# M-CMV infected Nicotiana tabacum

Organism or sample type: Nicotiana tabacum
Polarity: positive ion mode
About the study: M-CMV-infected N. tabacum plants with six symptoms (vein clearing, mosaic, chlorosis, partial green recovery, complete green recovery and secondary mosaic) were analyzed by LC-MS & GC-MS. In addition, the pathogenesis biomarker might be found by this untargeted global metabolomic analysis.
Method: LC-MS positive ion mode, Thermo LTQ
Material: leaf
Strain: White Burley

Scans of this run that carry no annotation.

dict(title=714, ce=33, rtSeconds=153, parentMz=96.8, mass_to_charge=[68.9, 96.9], intensity=[0.01, 1.00])

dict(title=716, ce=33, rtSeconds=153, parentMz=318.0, mass_to_charge=[120.9, 139.0, 180.1, 300.7], intensity=[0.04, 1.00, 0.05, 0.47])

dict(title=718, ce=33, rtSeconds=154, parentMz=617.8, mass_to_charge=[323.2, 407.5, 455.5, 456.8, 457.5, 480.2, 520.2, 530.1, 535.7, 542.1, 545.2, 575.9, 584.6, 585.3, 593.3, 598.5, 599.6, 600.4], intensity=[0.29, 0.14, 0.26, 0.20, 1.00, 0.12, 0.13, 0.16, 0.13, 0.21, 0.12, 0.12, 0.26, 0.18, 0.12, 0.68, 0.39, 0.61])

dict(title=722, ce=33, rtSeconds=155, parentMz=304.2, mass_to_charge=[155.1, 165.1, 199.1, 285.5, 286.8], intensity=[0.03, 0.03, 0.16, 0.03, 1.00])

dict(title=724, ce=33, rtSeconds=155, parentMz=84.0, mass_to_charge=[83.9], intensity=[1.00])

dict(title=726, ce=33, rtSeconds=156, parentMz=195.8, mass_to_charge=[163.1, 163.9, 177.1, 178.0, 179.0, 181.7], intensity=[0.23, 1.00, 0.06, 0.05, 0.03, 0.06])

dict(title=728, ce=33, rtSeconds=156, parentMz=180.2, mass_to_charge=[131.9, 133.0, 134.0, 135.0, 147.0, 147.9, 151.0, 152.0, 160.9, 162.2, 163.0], intensity=[0.08, 0.52, 0.63, 0.13, 0.02, 0.03, 0.31, 0.16, 0.06, 0.16, 1.00])

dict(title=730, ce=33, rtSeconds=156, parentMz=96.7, mass_to_charge=[95.8, 96.9], intensity=[0.65, 1.00])

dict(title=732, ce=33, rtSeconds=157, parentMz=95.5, mass_to_charge=[67.0, 95.9], intensity=[0.02, 1.00])

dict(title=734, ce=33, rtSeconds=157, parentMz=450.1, mass_to_charge=[144.9, 157.1, 161.1, 163.1, 171.0, 199.1, 217.0, 235.1, 252.3, 253.0, 270.8, 288.9, 325.0, 432.4, 433.1], intensity=[0.07, 0.04, 0.08, 0.09, 0.06, 0.03, 0.21, 0.19, 0.10, 0.38, 0.96, 0.10, 1.00, 0.02, 0.02])

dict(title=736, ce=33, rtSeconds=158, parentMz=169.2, mass_to_charge=[150.0, 151.0, 152.1], intensity=[0.03, 1.00, 0.02])

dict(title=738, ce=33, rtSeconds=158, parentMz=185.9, mass_to_charge=[110.0, 111.0, 138.1, 138.9, 149.1, 157.0, 167.0, 168.1, 169.1], intensity=[1.00, 0.07, 0.03, 0.05, 0.02, 0.14, 0.71, 0.18, 0.22])

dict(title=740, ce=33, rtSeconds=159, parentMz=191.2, mass_to_charge=[97.0, 104.9, 114.7, 116.9, 118.8, 121.1, 130.0, 135.8, 144.1, 145.1, 155.1, 158.5, 161.0, 162.1, 163.4, 172.3, 172.9, 173.7], intensity=[0.03, 0.08, 0.03, 0.02, 0.09, 0.03, 0.09, 0.06, 0.04, 0.03, 0.06, 0.04, 0.13, 0.04, 0.04, 0.29, 1.00, 0.15])

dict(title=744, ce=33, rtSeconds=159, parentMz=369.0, mass_to_charge=[110.0, 185.1], intensity=[0.05, 1.00])

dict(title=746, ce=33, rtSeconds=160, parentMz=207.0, mass_to_charge=[76.2, 109.1, 111.0, 122.2, 132.9, 148.1, 149.0, 151.0, 160.2, 161.2, 162.1, 163.2, 174.0, 175.0, 188.0, 189.1, 190.1, 198.3], intensity=[0.03, 0.05, 0.03, 0.06, 0.03, 0.08, 0.05, 0.03, 0.04, 0.05, 0.04, 0.07, 0.09, 0.05, 0.22, 0.31, 0.07, 1.00])

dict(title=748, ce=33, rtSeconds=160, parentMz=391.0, mass_to_charge=[206.4, 207.1], intensity=[0.09, 1.00])

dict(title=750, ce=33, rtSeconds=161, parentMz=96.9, mass_to_charge=[95.9, 96.9], intensity=[0.25, 1.00])

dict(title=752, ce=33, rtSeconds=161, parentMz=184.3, mass_to_charge=[108.9, 109.9, 165.9, 167.1], intensity=[0.15, 1.00, 0.05, 0.38])

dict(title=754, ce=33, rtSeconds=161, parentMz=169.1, mass_to_charge=[139.1, 141.0, 149.9, 150.9], intensity=[0.02, 0.03, 0.27, 1.00])

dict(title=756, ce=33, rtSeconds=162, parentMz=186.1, mass_to_charge=[109.9, 110.9, 138.9, 156.8, 167.0, 168.0, 169.0], intensity=[1.00, 0.08, 0.02, 0.05, 0.38, 0.06, 0.03])

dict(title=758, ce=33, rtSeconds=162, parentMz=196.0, mass_to_charge=[163.2, 163.9, 177.0, 178.0, 179.0, 181.7], intensity=[0.25, 1.00, 0.05, 0.05, 0.04, 0.06])

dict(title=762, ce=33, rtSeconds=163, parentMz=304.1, mass_to_charge=[171.0, 172.1, 199.0, 271.2, 285.2, 286.8, 288.1], intensity=[0.03, 0.03, 0.19, 0.03, 0.05, 1.00, 0.09])

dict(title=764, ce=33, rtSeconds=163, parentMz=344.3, mass_to_charge=[327.2], intensity=[1.00])

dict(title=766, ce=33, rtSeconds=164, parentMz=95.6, mass_to_charge=[94.9, 95.9], intensity=[0.89, 1.00])

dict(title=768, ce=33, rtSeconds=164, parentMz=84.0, mass_to_charge=[83.9], intensity=[1.00])

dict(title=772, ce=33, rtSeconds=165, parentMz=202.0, mass_to_charge=[154.1, 155.0, 155.9, 184.0, 185.0], intensity=[0.06, 0.28, 1.00, 0.04, 0.11])

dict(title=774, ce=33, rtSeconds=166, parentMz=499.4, mass_to_charge=[202.9, 259.1, 275.2, 305.3, 337.2, 347.2, 348.2, 452.1, 453.2, 467.3], intensity=[0.03, 0.03, 0.03, 0.03, 0.04, 1.00, 0.11, 0.03, 0.02, 0.06])

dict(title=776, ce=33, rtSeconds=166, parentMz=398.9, mass_to_charge=[154.0, 200.0], intensity=[0.16, 1.00])

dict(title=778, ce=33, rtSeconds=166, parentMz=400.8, mass_to_charge=[153.9, 155.1, 200.1, 201.1, 202.1, 237.8, 253.2, 270.3, 286.3, 288.3, 302.3, 303.4, 381.5, 382.3, 383.3], intensity=[0.10, 0.09, 1.00, 0.90, 0.06, 0.02, 0.04, 0.03, 0.03, 0.08, 0.03, 0.08, 0.03, 0.03, 0.03])

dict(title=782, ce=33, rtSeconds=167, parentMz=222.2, mass_to_charge=[83.9, 159.2, 161.0, 163.0, 165.2, 175.0, 176.1, 177.0, 178.1, 189.9, 193.2, 194.2, 195.0, 203.2, 204.1, 205.2, 207.2, 208.1], intensity=[0.14, 0.05, 0.06, 0.06, 0.05, 0.06, 0.03, 0.07, 0.04, 0.04, 0.03, 0.03, 0.03, 0.18, 1.00, 0.15, 0.04, 0.05])

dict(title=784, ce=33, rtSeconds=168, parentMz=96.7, mass_to_charge=[95.8, 97.0], intensity=[0.72, 1.00])

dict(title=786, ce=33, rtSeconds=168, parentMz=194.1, mass_to_charge=[131.0, 161.9, 176.9], intensity=[0.03, 0.05, 1.00])

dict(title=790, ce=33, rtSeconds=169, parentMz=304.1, mass_to_charge=[110.9, 199.1, 271.4, 272.2, 285.3, 286.3, 286.9], intensity=[0.03, 0.26, 0.03, 0.03, 0.05, 0.23, 1.00])

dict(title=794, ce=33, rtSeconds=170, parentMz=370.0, mass_to_charge=[177.1, 335.2, 353.1], intensity=[0.03, 1.00, 0.07])

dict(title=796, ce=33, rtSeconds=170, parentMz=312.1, mass_to_charge=[163.0, 295.0], intensity=[0.07, 1.00])

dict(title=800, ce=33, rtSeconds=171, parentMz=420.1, mass_to_charge=[133.0, 145.1, 157.1, 162.9, 174.9, 187.1, 205.2, 216.8, 222.8, 235.1, 240.9, 253.0, 259.0, 270.9, 277.1, 288.2, 295.0, 402.6], intensity=[0.05, 0.11, 0.05, 0.07, 0.04, 0.04, 0.11, 0.15, 0.05, 0.06, 0.12, 0.14, 0.45, 0.23, 0.15, 0.05, 1.00, 0.04])

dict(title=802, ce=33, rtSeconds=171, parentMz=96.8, mass_to_charge=[68.9, 97.0], intensity=[0.01, 1.00])

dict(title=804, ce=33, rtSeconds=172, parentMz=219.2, mass_to_charge=[202.2, 203.2], intensity=[1.00, 0.09])

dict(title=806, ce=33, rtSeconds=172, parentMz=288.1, mass_to_charge=[160.9, 171.0, 180.0, 217.1, 235.0, 252.4, 253.1, 270.8], intensity=[0.07, 0.03, 0.07, 0.10, 0.16, 0.19, 0.72, 1.00])

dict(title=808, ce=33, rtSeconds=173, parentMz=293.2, mass_to_charge=[131.1, 144.1, 223.0, 234.0, 237.4, 246.1, 247.1, 248.2, 257.1, 260.2, 261.3, 262.5, 273.2, 274.3, 275.2, 276.2, 283.5, 285.4], intensity=[0.19, 0.33, 0.22, 0.23, 0.16, 0.18, 0.24, 0.22, 0.29, 0.39, 0.30, 0.18, 0.16, 1.00, 0.96, 0.55, 0.30, 0.16])

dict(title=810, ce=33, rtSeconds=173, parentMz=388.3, mass_to_charge=[371.3], intensity=[1.00])

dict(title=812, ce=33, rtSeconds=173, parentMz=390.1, mass_to_charge=[197.1, 355.2, 372.4, 373.1], intensity=[0.15, 0.63, 1.00, 0.64])

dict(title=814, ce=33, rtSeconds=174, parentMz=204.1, mass_to_charge=[185.1, 187.0], intensity=[0.02, 1.00])

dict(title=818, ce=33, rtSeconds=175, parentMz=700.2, mass_to_charge=[204.9, 234.9, 263.2, 271.3, 291.2, 309.3, 311.2, 323.3, 341.2, 358.3, 359.1, 519.1, 520.0, 520.7, 681.6], intensity=[0.09, 1.00, 0.02, 0.09, 0.09, 0.03, 0.03, 0.20, 0.85, 0.04, 0.08, 0.02, 0.07, 0.11, 0.02])

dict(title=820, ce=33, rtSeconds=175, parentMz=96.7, mass_to_charge=[95.8, 96.9], intensity=[0.62, 1.00])

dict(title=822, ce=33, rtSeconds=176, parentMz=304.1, mass_to_charge=[111.0, 198.6, 199.2, 258.2, 272.2, 285.3, 286.4, 287.0], intensity=[0.03, 0.06, 0.16, 0.03, 0.03, 0.08, 0.42, 1.00])

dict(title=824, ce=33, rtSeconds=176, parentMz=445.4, mass_to_charge=[253.2, 269.3, 283.1, 301.2, 302.3, 315.2, 316.4, 325.3, 343.3, 344.3, 365.3, 383.3, 384.3, 385.3, 386.4, 427.3, 428.3, 429.2], intensity=[0.03, 0.03, 0.03, 0.53, 0.07, 0.30, 0.04, 0.04, 0.72, 0.11, 0.04, 1.00, 0.20, 0.24, 0.03, 0.61, 0.11, 0.04])

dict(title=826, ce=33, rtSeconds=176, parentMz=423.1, mass_to_charge=[293.2, 405.3], intensity=[1.00, 0.20])

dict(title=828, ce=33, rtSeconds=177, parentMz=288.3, mass_to_charge=[83.9, 252.9, 256.2, 258.2, 270.1, 271.1], intensity=[0.85, 0.04, 1.00, 0.03, 0.75, 0.11])

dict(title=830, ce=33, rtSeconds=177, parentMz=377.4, mass_to_charge=[243.1, 244.1, 359.2, 360.2], intensity=[1.00, 0.12, 0.19, 0.04])

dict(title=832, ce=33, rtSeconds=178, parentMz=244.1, mass_to_charge=[197.9, 199.1, 226.9], intensity=[1.00, 0.05, 0.10])

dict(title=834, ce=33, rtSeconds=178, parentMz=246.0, mass_to_charge=[199.1, 200.0, 201.0, 228.9], intensity=[0.09, 1.00, 0.03, 0.09])

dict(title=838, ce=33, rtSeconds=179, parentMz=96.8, mass_to_charge=[68.9, 96.9], intensity=[0.01, 1.00])

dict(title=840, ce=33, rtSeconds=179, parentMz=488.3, mass_to_charge=[198.0, 244.0, 245.1], intensity=[0.14, 1.00, 0.08])

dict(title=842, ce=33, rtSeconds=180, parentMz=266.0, mass_to_charge=[178.0, 201.1, 202.3, 203.2, 220.2, 229.1, 230.2, 247.1, 248.1, 249.1, 251.2], intensity=[0.02, 0.05, 0.02, 0.02, 0.06, 0.18, 0.03, 1.00, 0.19, 0.04, 0.03])

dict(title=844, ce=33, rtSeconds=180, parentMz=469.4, mass_to_charge=[229.1, 317.2, 318.3, 337.2, 437.4, 438.4], intensity=[0.05, 1.00, 0.08, 0.12, 0.12, 0.02])

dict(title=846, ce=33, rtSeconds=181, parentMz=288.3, mass_to_charge=[83.9, 134.0, 135.0, 175.1, 199.1, 200.2, 225.0, 227.0, 229.3, 243.2, 252.4, 253.2, 255.7, 256.3, 258.3, 269.4, 270.2, 271.1], intensity=[1.00, 0.03, 0.04, 0.03, 0.05, 0.04, 0.07, 0.03, 0.04, 0.04, 0.04, 0.05, 0.11, 0.43, 0.05, 0.16, 0.83, 0.17])

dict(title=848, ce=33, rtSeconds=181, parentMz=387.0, mass_to_charge=[149.0, 161.1, 189.2, 207.1, 219.2, 224.1, 225.0, 256.2, 304.3, 330.2, 331.3, 341.2, 342.2, 343.3, 367.7, 368.4, 369.2, 377.1], intensity=[0.10, 0.05, 0.10, 1.00, 0.03, 0.04, 0.22, 0.04, 0.04, 0.18, 0.04, 0.06, 0.06, 0.05, 0.04, 0.16, 0.36, 0.06])

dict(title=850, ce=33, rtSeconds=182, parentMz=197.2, mass_to_charge=[150.1, 151.1, 163.9, 166.2, 178.0, 179.0, 180.0], intensity=[0.06, 0.06, 0.03, 0.05, 0.79, 1.00, 0.04])

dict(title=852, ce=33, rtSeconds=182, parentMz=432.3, mass_to_charge=[234.2, 252.0, 270.2, 415.4], intensity=[0.04, 0.03, 0.03, 1.00])

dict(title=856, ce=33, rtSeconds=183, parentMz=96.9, mass_to_charge=[95.9, 96.9], intensity=[0.75, 1.00])

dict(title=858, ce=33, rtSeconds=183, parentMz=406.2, mass_to_charge=[151.1, 167.2, 173.1, 191.2, 209.2, 227.0, 374.3, 375.3, 388.5, 389.2], intensity=[0.05, 0.04, 0.02, 0.04, 1.00, 0.40, 0.15, 0.02, 0.03, 0.04])

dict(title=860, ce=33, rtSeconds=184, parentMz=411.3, mass_to_charge=[201.1, 203.1, 231.2, 249.3, 250.2, 288.2, 291.3, 327.3, 328.4, 351.3, 353.4, 355.2, 356.3, 375.4, 392.1, 393.3, 394.4, 401.2], intensity=[0.24, 0.90, 0.19, 0.49, 0.10, 0.11, 0.12, 0.41, 0.15, 0.15, 0.09, 0.99, 0.09, 0.09, 0.09, 1.00, 0.23, 0.10])

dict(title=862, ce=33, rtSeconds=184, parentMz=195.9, mass_to_charge=[163.0, 164.0, 177.1, 178.1, 179.1, 181.4, 182.0], intensity=[0.13, 1.00, 0.07, 0.09, 0.03, 0.04, 0.02])

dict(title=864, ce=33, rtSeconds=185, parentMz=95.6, mass_to_charge=[66.9, 68.0, 78.1, 93.1, 95.8], intensity=[0.01, 0.01, 0.01, 0.01, 1.00])

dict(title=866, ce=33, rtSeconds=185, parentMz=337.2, mass_to_charge=[175.0, 185.0, 186.2, 305.2, 306.3, 318.3, 319.3], intensity=[0.23, 1.00, 0.06, 0.17, 0.03, 0.03, 0.04])

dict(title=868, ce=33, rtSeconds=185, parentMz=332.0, mass_to_charge=[121.0, 153.0, 288.2, 313.4, 314.5], intensity=[0.02, 1.00, 0.03, 0.06, 0.09])

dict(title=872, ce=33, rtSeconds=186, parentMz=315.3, mass_to_charge=[170.2, 171.0, 172.1, 173.1, 174.0, 184.1, 185.2, 186.1, 187.1, 260.1, 268.4, 269.2, 284.3, 286.3, 287.3, 297.1, 298.2, 300.2], intensity=[0.09, 0.11, 0.14, 1.00, 0.11, 0.11, 0.94, 0.81, 0.34, 0.27, 0.12, 0.08, 0.10, 0.41, 0.10, 0.29, 0.21, 0.09])

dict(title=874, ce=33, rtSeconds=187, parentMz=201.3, mass_to_charge=[72.0, 154.0, 184.1, 185.1], intensity=[0.03, 0.04, 1.00, 0.04])

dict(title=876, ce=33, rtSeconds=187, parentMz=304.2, mass_to_charge=[199.2, 272.1, 285.3, 286.1, 286.9], intensity=[0.16, 0.02, 0.09, 0.08, 1.00])

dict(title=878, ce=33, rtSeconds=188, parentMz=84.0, mass_to_charge=[83.1, 83.9], intensity=[0.04, 1.00])

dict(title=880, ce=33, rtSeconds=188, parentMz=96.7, mass_to_charge=[68.9, 97.0], intensity=[0.01, 1.00])

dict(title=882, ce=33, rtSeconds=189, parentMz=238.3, mass_to_charge=[95.9, 96.9, 108.1, 109.9, 111.0, 122.1, 175.1, 192.2, 202.2, 203.1, 220.1, 221.2], intensity=[0.40, 0.03, 0.04, 0.40, 0.03, 0.03, 0.02, 0.05, 0.07, 0.03, 1.00, 0.17])

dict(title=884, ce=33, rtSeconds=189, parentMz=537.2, mass_to_charge=[279.1, 281.1, 282.2, 298.9, 301.3, 343.2, 357.3, 375.1, 455.4, 483.2, 503.1, 504.2, 505.4, 519.2, 520.1], intensity=[0.02, 0.08, 0.02, 0.03, 0.03, 0.34, 0.16, 0.47, 0.02, 0.02, 0.06, 0.04, 0.04, 1.00, 0.04])
